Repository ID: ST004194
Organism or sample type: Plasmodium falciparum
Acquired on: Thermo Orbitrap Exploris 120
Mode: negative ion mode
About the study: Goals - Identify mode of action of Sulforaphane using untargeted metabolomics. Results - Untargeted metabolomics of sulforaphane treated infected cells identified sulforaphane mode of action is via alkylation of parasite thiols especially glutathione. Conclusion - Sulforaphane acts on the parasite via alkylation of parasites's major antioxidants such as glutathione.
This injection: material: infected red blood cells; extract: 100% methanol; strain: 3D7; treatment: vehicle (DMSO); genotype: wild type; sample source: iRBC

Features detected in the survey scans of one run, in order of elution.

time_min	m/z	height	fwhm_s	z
18.14	369.251	1.2e5	12	-
18.14	106.189	1.2e5	15	-
18.14	74.991	1.2e5	11	-
18.14	129.092	9.3e4	13	-
18.15	984.723	5.9e5	19	1
18.15	269.212	4.3e5	16	-
18.15	569.392	4.3e5	10	-
18.15	339.185	4.2e5	14	-
18.15	276.197	2.9e5	12	-
18.15	421.227	2.3e5	32	-
18.15	494.335	2.2e5	8	-
18.15	388.286	2.2e5	15	-
18.15	488.272	2.1e5	15	-
18.15	420.226	2.0e5	7	-
18.15	257.034	1.9e5	18	-
18.15	705.474	1.7e5	17	-
18.15	367.216	1.7e5	18	-
18.15	750.544	1.6e5	28	-
18.15	511.350	1.5e5	16	-
18.15	597.423	1.3e5	12	-
18.15	283.228	1.2e5	6	-
18.15	502.288	1.2e5	25	-
18.15	441.253	1.1e5	12	-
18.17	135.945	5.3e5	6	-
18.17	297.243	4.5e5	17	-
18.17	903.666	4.1e5	12	1
18.17	307.195	2.7e5	11	-
18.17	555.376	2.2e5	12	-
18.17	137.941	1.7e5	14	-
18.17	198.059	1.3e5	21	-
18.17	307.142	1.3e5	13	-
18.17	889.588	1.2e5	12	-
18.17	82.839	9.2e4	12	-
18.18	279.191	5.1e5	14	-
18.18	965.666	4.1e5	18	1
18.18	125.899	3.9e5	40	-
18.18	278.184	3.5e5	16	-
18.18	143.108	2.4e5	12	-
18.18	226.158	2.0e5	21	-
18.18	719.491	2.0e5	18	-
18.18	285.244	1.7e5	13	-
18.18	199.145	1.4e5	20	-
18.18	267.233	1.2e5	7	-
18.18	203.074	1.1e5	13	-
18.20	311.169	4.1e5	16	-
18.20	320.235	3.7e5	16	-
18.20	277.176	3.6e5	8	-
18.20	678.446	3.1e5	14	-
18.20	253.217	2.6e5	23	-
18.20	583.407	2.1e5	16	-
18.20	308.215	1.7e5	18	-
18.20	687.419	1.2e5	22	-
18.21	515.337	6.1e5	15	-
18.21	381.203	4.4e5	21	-
18.21	248.973	2.0e5	10	-
18.21	625.418	1.9e5	20	-
18.21	207.150	1.4e5	8	-
18.21	115.040	1.3e5	7	-
18.21	467.324	1.2e5	11	-
18.21	75.501	9.8e4	16	-
18.23	299.259	3.6e5	13	-
18.23	746.544	3.4e5	9	-
18.23	286.177	2.3e5	23	-
18.23	805.537	1.9e5	27	-
18.23	84.285	1.8e5	24	-
18.23	81.282	1.5e5	8	-
18.23	236.125	1.1e5	8	-
18.23	252.172	1.1e5	6	-
18.23	227.793	9.8e4	26	-
18.23	107.746	8.3e4	16	-
18.24	618.391	3.6e5	32	1
18.24	206.163	2.7e5	20	-
18.24	233.155	1.8e5	21	-
18.24	451.830	1.6e5	4	-
18.24	667.422	1.3e5	6	-
18.24	718.530	1.2e5	16	-
18.24	93.020	1.2e5	13	-
18.24	401.256	1.1e5	14	-
18.24	778.576	1.0e5	19	-
18.26	742.539	4.1e5	21	-
18.26	454.338	2.7e5	15	-
18.26	766.540	2.0e5	19	-
18.26	714.508	1.7e5	23	1
18.26	533.389	1.1e5	17	-
18.26	760.514	9.8e4	7	-
18.26	170.082	8.4e4	11	-
18.26	943.653	7.2e4	9	-
18.27	125.900	5.2e5	32	-
18.27	127.897	3.0e5	19	-
18.27	227.194	1.8e5	5	-
18.27	225.153	1.5e5	9	-
18.27	759.530	1.0e5	4	-
18.27	499.204	9.0e4	13	-
18.29	381.734	3.4e5	14	-
18.29	714.477	1.5e5	13	-
18.29	143.071	8.4e4	7	-
18.31	818.556	9.8e4	11	-
18.31	121.041	9.3e4	11	-
18.31	811.534	8.9e4	6	-
18.31	985.724	8.2e4	5	-
